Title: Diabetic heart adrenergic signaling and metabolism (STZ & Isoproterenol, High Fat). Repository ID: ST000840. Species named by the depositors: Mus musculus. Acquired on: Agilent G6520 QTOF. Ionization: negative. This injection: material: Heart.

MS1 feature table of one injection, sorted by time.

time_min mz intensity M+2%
17.56 476.331 1.1e3 -
17.56 364.241 8.0e2 -
17.58 488.287 1.2e3 -
17.58 459.302 7.9e2 -
17.58 477.274 6.5e2 -
17.58 513.289 6.2e2 -
17.58 221.844 6.1e2 -
17.58 260.917 5.9e2 -
17.59 515.289 7.0e2 -
17.61 416.270 1.0e3 -
17.61 259.921 8.6e2 -
17.61 339.033 7.4e2 -
17.61 365.892 7.0e2 -
17.61 314.910 6.4e2 -
17.61 248.972 5.8e2 -
17.63 275.104 6.3e2 -
17.64 306.075 6.4e2 -
17.64 517.277 6.3e2 -
17.64 418.229 6.2e2 -
17.66 501.266 1.1e3 -
17.66 477.270 9.6e2 -
17.66 504.302 9.0e2 -
17.66 259.924 7.0e2 -
17.68 235.921 6.8e2 -
17.69 603.961 1.1e3 -
17.69 299.821 1.0e3 -
17.69 136.895 9.8e2 -
17.69 120.039 9.0e2 -
17.69 637.345 6.4e2 -
17.71 339.038 5.8e2 -
17.73 293.892 1.2e3 -
17.73 347.214 6.3e2 -
17.74 476.332 9.8e2 -
17.76 365.893 6.9e2 -
17.76 1017.961 6.4e2 -
17.76 1010.013 6.2e2 -
17.78 314.903 7.1e2 -
17.78 565.319 7.0e2 -
17.78 321.196 6.5e2 -
17.79 515.281 7.9e2 -
